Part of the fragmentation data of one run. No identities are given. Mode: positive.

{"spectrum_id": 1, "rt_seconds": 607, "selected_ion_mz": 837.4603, "mz": [117.0916,157.1240,174.1177,233.1730,234.1774,291.2155,349.2529,505.3441,550.4265,628.4545,640.3374,737.4910,751.4845,781.3912,782.3989,796.5352,834.5833,834.6924,835.4753,835.5796,835.6651,837.4576], "intensity": [4.0,2.5,2.6,4.0,3.3,3.9,3.3,2.6,2.4,2.7,3.0,4.7,5.2,5.2,2.8,2.9,4.3,2.7,22.8,3.6,4.3,100.0]}

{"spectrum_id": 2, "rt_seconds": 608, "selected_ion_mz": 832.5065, "mz": [133.0848,147.1137,161.1282,271.2018,323.0728,335.1513,351.0655,369.0134,379.0643,407.1352,407.1890,435.1927,437.2111,481.2056,505.3378,537.2657,538.2723,583.2732,584.2753,639.3327,640.3364,830.5574], "intensity": [12.2,9.6,7.5,7.5,8.0,8.1,14.8,8.8,12.8,7.8,7.9,16.7,13.1,28.5,10.4,100.0,24.4,11.8,7.8,49.2,18.5,8.7]}

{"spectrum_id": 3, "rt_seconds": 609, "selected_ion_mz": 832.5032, "mz": [175.1301,233.1700,291.2180,335.1454,341.0068,351.0668,367.0294,381.1514,397.0780,409.2369,423.0891,453.1407,481.2058,537.2693,538.2795,611.3366,639.3428,640.3380,777.3885,829.5540,829.6311,830.6288], "intensity": [25.0,11.9,11.3,10.5,11.6,14.5,22.0,12.0,13.6,11.4,10.7,13.4,20.6,100.0,38.2,13.4,40.0,18.8,10.7,17.7,19.7,13.9]}

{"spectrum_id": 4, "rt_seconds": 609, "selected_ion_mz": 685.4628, "mz": [97.0677,110.1024,133.0915,136.1157,141.0858,191.1743,219.1333,245.2330,283.1668,337.2575,339.3305,403.2411,405.2121,405.2358,415.3292,513.3271,513.3627,513.4006,514.3558,547.3378,683.4756,685.4636], "intensity": [7.7,10.6,6.6,6.5,6.7,7.2,7.8,6.9,9.9,7.3,11.3,13.5,9.8,9.1,6.4,13.1,9.5,7.8,8.7,7.8,13.9,100.0]}

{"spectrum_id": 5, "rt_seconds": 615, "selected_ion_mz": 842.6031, "mz": [115.0761,117.0898,157.1232,159.1393,175.1338,186.1225,233.1730,244.1658,270.7057,273.1853,291.2169,302.2037,349.2555,389.2520,447.2957,505.3310,621.4090,679.4578,838.4587,839.5666,840.6046,842.6039], "intensity": [41.5,100.0,83.5,36.5,72.3,53.8,89.7,45.9,35.7,52.6,52.3,44.4,41.8,66.8,74.0,52.4,50.4,39.6,36.5,63.3,57.1,87.4]}

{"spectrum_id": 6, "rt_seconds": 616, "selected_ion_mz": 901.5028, "mz": [95.0878,115.0717,161.1227,173.1176,185.1508,291.2237,363.2506,421.2244,459.3376,473.3720,489.1189,519.3699,615.4638,635.3549,827.4314,845.4480,898.6926,899.5822,899.6122,899.7417,899.9613,901.5105], "intensity": [5.0,4.1,4.1,4.1,5.0,4.1,4.0,4.0,4.6,6.4,4.5,4.1,5.1,4.6,4.1,4.0,5.5,4.7,6.2,4.9,4.9,100.0]}

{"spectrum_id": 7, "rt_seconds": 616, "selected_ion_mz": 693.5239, "mz": [125.0979,158.1169,163.0708,184.0304,189.1292,193.1197,196.1360,229.1632,337.1038,363.1301,397.2830,411.3711,418.7977,419.1944,459.3758,542.4113,545.4241,621.4424,645.4726,656.4366,691.5137,693.5211], "intensity": [7.6,8.3,8.3,7.4,8.0,9.3,7.7,7.2,7.7,6.9,7.6,6.7,7.1,7.7,10.5,7.4,16.3,9.3,7.4,7.0,35.4,100.0]}

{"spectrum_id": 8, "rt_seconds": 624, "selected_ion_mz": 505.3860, "mz": [125.1002,137.1066,162.9968,195.0956,199.1686,200.1490,227.1934,231.0909,237.1398,249.1034,264.2459,269.2044,298.9802,367.1341,373.4192,404.2836,429.3311,502.3719,503.3169,503.3518,503.3845,505.3833], "intensity": [5.2,4.9,4.7,5.1,5.4,5.5,7.8,6.7,4.8,7.2,5.0,4.6,6.6,4.7,5.6,7.0,4.5,6.0,6.6,7.1,16.9,100.0]}

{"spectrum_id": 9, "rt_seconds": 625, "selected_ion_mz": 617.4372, "mz": [141.1633,175.1475,196.1397,197.0700,277.2172,289.1978,311.2932,312.2983,331.1486,333.1702,334.1648,335.1788,335.2266,345.2061,359.1880,389.2800,599.5114,614.4518,615.4076,615.4678,615.5923,617.4328], "intensity": [7.2,6.3,6.4,7.4,13.9,6.5,11.0,10.9,20.8,29.0,14.2,11.8,7.4,6.3,7.6,7.4,6.5,6.7,22.5,6.7,8.7,100.0]}

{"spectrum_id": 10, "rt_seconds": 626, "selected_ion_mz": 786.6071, "mz": [107.0842,121.0956,184.0722,191.1010,231.2101,239.1453,260.2304,261.2206,276.2294,277.2140,337.2878,347.1799,424.3706,462.3476,471.3484,570.5292,571.5283,766.5977,767.5753,782.5171,783.5427,783.5917], "intensity": [28.7,39.5,100.0,92.7,60.0,26.6,26.6,39.5,36.2,32.7,26.8,27.1,40.0,27.5,27.3,27.3,30.6,29.4,31.3,26.6,42.6,41.2]}

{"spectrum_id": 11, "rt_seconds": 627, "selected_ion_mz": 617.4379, "mz": [95.0837,110.1013,126.0537,133.0879,189.1547,219.2090,223.0930,311.2921,317.1726,331.1611,333.1681,334.1659,335.1779,335.2181,336.1816,411.3556,412.3627,415.7487,459.3925,479.3615,615.4391,617.4387], "intensity": [9.3,12.0,7.8,7.7,8.8,7.4,9.3,12.5,16.5,15.0,18.4,19.3,22.7,12.0,8.5,8.3,8.8,7.9,8.2,8.2,43.2,100.0]}

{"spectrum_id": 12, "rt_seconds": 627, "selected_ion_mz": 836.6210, "mz": [117.0887,157.1212,175.1331,192.1570,215.1610,233.1730,251.1857,291.2163,299.7291,309.2243,328.7526,349.2557,367.2632,389.2481,407.2982,425.3058,483.3444,505.3347,558.4160,614.4434,679.4658,834.6620], "intensity": [34.7,46.4,100.0,16.1,17.0,92.3,17.1,53.3,40.6,17.8,17.3,29.2,18.6,17.0,25.2,25.4,15.2,21.1,18.5,16.4,24.8,16.9]}

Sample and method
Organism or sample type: Homo sapiens
Mass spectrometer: maXis
Study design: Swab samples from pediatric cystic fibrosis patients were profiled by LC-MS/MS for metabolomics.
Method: maXis LC-MS/MS
Clinical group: pediatric cystic fibrosis
Title: Pediatric CF samples
